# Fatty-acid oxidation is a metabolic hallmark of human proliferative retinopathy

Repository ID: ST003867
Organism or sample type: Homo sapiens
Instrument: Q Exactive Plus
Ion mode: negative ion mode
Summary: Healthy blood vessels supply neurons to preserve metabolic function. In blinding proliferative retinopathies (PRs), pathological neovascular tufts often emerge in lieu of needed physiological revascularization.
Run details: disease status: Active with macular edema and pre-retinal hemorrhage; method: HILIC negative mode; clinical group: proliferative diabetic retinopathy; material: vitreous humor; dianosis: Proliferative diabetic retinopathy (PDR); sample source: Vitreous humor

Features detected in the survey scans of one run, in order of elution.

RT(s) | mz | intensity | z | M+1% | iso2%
107 | 249.976 | 2.3e5 | - | - | -
107 | 369.121 | 1.8e5 | - | - | -
107 | 76.970 | 7.9e5 | - | - | -
107 | 153.017 | 7.5e5 | - | - | -
107 | 160.912 | 3.3e5 | - | - | -
107 | 115.921 | 1.8e5 | - | - | -
107 | 101.934 | 1.4e5 | - | - | -
107 | 141.001 | 1.5e5 | - | - | -
108 | 115.040 | 3.6e5 | - | - | -
108 | 255.144 | 1.7e5 | - | - | -
108 | 125.024 | 1.0e6 | - | - | -
109 | 110.976 | 1.2e5 | - | - | -
109 | 103.004 | 1.2e5 | - | - | -
109 | 83.014 | 8.3e5 | - | - | -
109 | 90.028 | 1.5e6 | - | - | -
110 | 125.024 | 1.5e6 | - | - | -
110 | 118.981 | 2.1e5 | - | - | -
110 | 83.014 | 9.5e5 | - | - | -
110 | 223.020 | 3.2e5 | - | - | -
110 | 293.176 | 1.9e5 | - | - | -
110 | 311.169 | 1.2e5 | - | - | -
110 | 179.048 | 6.6e5 | - | - | -
110 | 179.043 | 2.9e5 | - | - | -
110 | 217.036 | 2.2e5 | - | - | -
110 | 143.041 | 1.3e5 | - | - | -
110 | 441.123 | 1.2e5 | - | - | -
111 | 99.749 | 1.4e5 | - | - | -
111 | 143.029 | 1.7e5 | - | - | -
111 | 129.137 | 1.2e5 | - | - | -
111 | 119.030 | 2.1e5 | - | - | -
112 | 595.138 | 1.3e5 | - | - | -
112 | 105.019 | 4.0e5 | - | - | -
112 | 181.060 | 1.6e6 | - | - | -
112 | 216.036 | 1.4e6 | - | - | -
113 | 83.014 | 1.6e6 | - | - | -
113 | 84.009 | 2.4e5 | - | - | -
113 | 714.395 | 1.2e5 | - | - | -
113 | 219.034 | 1.2e5 | - | - | -
113 | 228.160 | 1.7e5 | - | - | -
113 | 143.041 | 1.4e5 | - | - | -
113 | 547.168 | 2.2e5 | - | - | -
113 | 156.991 | 1.9e5 | - | - | -
113 | 164.058 | 1.5e5 | - | - | -
114 | 369.111 | 3.3e5 | - | - | -
114 | 435.297 | 2.4e5 | - | - | -
114 | 355.107 | 1.7e5 | - | - | -
114 | 325.185 | 1.7e5 | - | - | -
114 | 72.017 | 1.3e6 | - | - | -
114 | 517.159 | 4.0e5 | - | - | -
114 | 71.012 | 2.6e5 | - | - | -
115 | 153.188 | 2.5e5 | - | - | -
115 | 407.436 | 1.4e5 | - | - | -
115 | 212.066 | 5.3e5 | - | - | -
115 | 119.030 | 3.0e5 | - | - | -
115 | 113.020 | 4.1e5 | - | - | -
115 | 311.169 | 1.9e5 | - | - | -
115 | 108.038 | 1.8e5 | - | - | -
116 | 179.045 | 5.9e5 | - | - | -
116 | 218.033 | 5.3e5 | - | - | -
116 | 130.087 | 1.4e5 | - | - | -
117 | 225.062 | 1.2e6 | - | - | -
117 | 112.986 | 2.1e5 | - | - | -
118 | 99.009 | 4.6e5 | - | - | -
118 | 161.038 | 3.8e5 | - | - | -
118 | 179.048 | 1.7e6 | - | - | -
118 | 564.133 | 4.5e5 | - | - | -
118 | 145.039 | 4.6e5 | - | - | -
119 | 119.038 | 7.8e5 | - | - | -
119 | 403.082 | 5.9e5 | - | - | -
119 | 119.039 | 4.8e5 | - | - | -
119 | 385.062 | 3.1e5 | - | - | -
119 | 529.018 | 2.3e5 | - | - | -
119 | 71.050 | 3.5e5 | - | - | -
119 | 401.062 | 1.3e5 | - | - | -
119 | 151.050 | 1.3e5 | - | - | -
119 | 243.048 | 1.2e5 | - | - | -
119 | 441.123 | 1.2e5 | - | - | -
119 | 217.036 | 2.0e5 | - | - | -
119 | 264.160 | 1.2e5 | - | - | -
119 | 99.009 | 6.1e5 | - | - | -
119 | 311.169 | 2.3e5 | - | - | -
120 | 113.020 | 5.7e5 | - | - | -
120 | 381.102 | 5.1e5 | - | - | -
120 | 143.029 | 3.2e5 | - | - | -
120 | 323.044 | 3.0e5 | - | - | -
120 | 86.033 | 8.0e5 | - | - | -
120 | 117.019 | 3.6e5 | - | - | -
120 | 240.081 | 1.5e6 | 1 | 24 | -
120 | 99.045 | 1.0e6 | - | - | -
120 | 115.029 | 7.3e5 | - | - | -
120 | 419.087 | 3.9e5 | - | - | -
120 | 144.041 | 1.2e5 | - | - | -
120 | 103.029 | 4.4e5 | - | - | -
120 | 133.014 | 1.4e5 | - | - | -
120 | 325.809 | 1.2e5 | - | - | -
121 | 261.059 | 1.1e6 | 1 | 11 | -
121 | 269.088 | 1.5e6 | - | - | -
121 | 299.099 | 1.3e6 | - | - | -
121 | 81.035 | 8.1e5 | - | - | -
121 | 201.038 | 6.5e5 | - | - | -
121 | 212.064 | 5.4e5 | - | - | -
121 | 321.081 | 5.0e5 | - | - | -
121 | 191.056 | 2.4e5 | - | - | -
121 | 133.039 | 2.2e5 | - | - | -
121 | 115.040 | 1.6e6 | - | - | -
121 | 153.017 | 1.2e6 | - | - | -
121 | 325.801 | 1.4e5 | - | - | -
122 | 403.072 | 3.6e5 | - | - | -
122 | 528.997 | 3.0e5 | - | - | -
122 | 82.564 | 1.3e5 | - | - | -
122 | 87.045 | 1.6e6 | - | - | -
122 | 75.009 | 6.4e5 | - | - | -
122 | 72.993 | 5.1e5 | - | - | -
122 | 96.017 | 4.6e5 | - | - | -
122 | 73.018 | 3.3e5 | - | - | -
122 | 133.051 | 3.2e5 | - | - | -
122 | 270.091 | 2.0e5 | - | - | -
123 | 563.130 | 1.3e6 | - | - | -
123 | 221.067 | 1.3e6 | - | - | -
123 | 463.328 | 3.6e5 | - | - | -
123 | 369.110 | 2.9e5 | - | - | -
123 | 200.265 | 1.9e5 | - | - | -
123 | 161.052 | 4.3e5 | - | - | -
123 | 171.028 | 4.2e5 | - | - | -
124 | 97.029 | 1.6e6 | - | - | -
124 | 132.038 | 1.3e6 | - | - | -
124 | 239.023 | 8.0e5 | - | - | -
124 | 113.028 | 7.4e5 | - | - | -
124 | 221.012 | 7.1e5 | - | - | -
124 | 71.012 | 4.2e5 | - | - | -
124 | 150.049 | 7.9e5 | - | - | -
124 | 157.037 | 2.5e5 | - | - | -
124 | 119.041 | 1.6e5 | - | - | -
124 | 88.004 | 1.3e5 | - | - | -
124 | 126.028 | 3.5e5 | - | - | -
124 | 280.979 | 2.5e5 | - | - | -
124 | 133.171 | 1.2e5 | - | - | -
125 | 103.040 | 2.7e5 | - | - | -
125 | 148.991 | 1.0e6 | - | - | -
125 | 118.981 | 6.6e5 | - | - | -
125 | 479.053 | 4.7e5 | - | - | -
125 | 385.071 | 4.2e5 | - | - | -
125 | 341.109 | 3.0e5 | - | - | -
125 | 179.002 | 3.5e5 | - | - | -
125 | 208.069 | 2.5e5 | - | - | -
125 | 182.064 | 3.0e5 | - | - | -
126 | 99.009 | 4.3e5 | - | - | -
126 | 151.050 | 1.5e5 | - | - | -
126 | 374.146 | 4.7e5 | - | - | -
126 | 132.038 | 8.4e5 | - | - | -
126 | 298.990 | 4.8e5 | - | - | -
126 | 143.029 | 2.4e5 | - | - | -
126 | 156.991 | 2.1e5 | - | - | -
127 | 181.072 | 2.2e5 | - | - | -
127 | 385.071 | 2.7e5 | - | - | -
127 | 228.160 | 1.8e5 | - | - | -
128 | 81.035 | 5.1e5 | - | - | -
128 | 265.148 | 3.3e5 | - | - | -
128 | 99.009 | 3.2e5 | - | - | -
128 | 203.002 | 1.5e5 | - | - | -
128 | 113.026 | 5.2e5 | - | - | -
128 | 113.029 | 2.9e5 | - | - | -
128 | 101.028 | 2.2e5 | - | - | -
128 | 242.176 | 6.1e5 | - | - | -
128 | 163.113 | 1.9e5 | - | - | -
128 | 99.749 | 1.6e5 | - | - | -
128 | 129.019 | 1.4e5 | - | - | -
128 | 714.365 | 1.3e5 | - | - | -
128 | 195.086 | 3.5e5 | - | - | -
128 | 325.185 | 1.4e5 | - | - | -
129 | 105.019 | 3.6e5 | - | - | -
129 | 79.650 | 2.9e5 | - | - | -
129 | 100.156 | 2.5e5 | - | - | -
129 | 547.168 | 2.1e5 | - | - | -
129 | 212.059 | 2.3e5 | - | - | -
129 | 119.017 | 1.5e5 | - | - | -
129 | 115.921 | 1.5e5 | - | - | -
129 | 179.050 | 6.4e5 | - | - | -
130 | 242.052 | 1.1e6 | - | - | -
130 | 309.171 | 2.5e5 | 1 | 18 | -
130 | 264.072 | 1.4e5 | - | - | -
130 | 293.176 | 2.3e5 | - | - | -
130 | 245.067 | 1.4e5 | - | - | -
130 | 255.144 | 2.0e5 | - | - | -
130 | 130.087 | 1.4e5 | - | - | -
130 | 94.981 | 1.2e6 | - | - | -
131 | 125.024 | 9.7e5 | - | - | -
131 | 154.947 | 7.1e5 | - | - | -
131 | 102.028 | 5.3e5 | - | - | -
131 | 130.944 | 3.5e5 | - | - | -
131 | 84.009 | 2.1e5 | - | - | -
131 | 153.031 | 6.9e5 | 1 | 7 | -
131 | 83.014 | 6.0e5 | - | - | -
131 | 223.020 | 3.2e5 | - | - | -
131 | 233.155 | 1.2e5 | - | - | -
132 | 76.970 | 8.6e5 | - | - | -
132 | 141.001 | 1.6e5 | - | - | -
133 | 86.000 | 5.6e5 | - | - | -
133 | 238.039 | 1.7e5 | - | - | -
133 | 100.934 | 7.3e5 | - | - | -
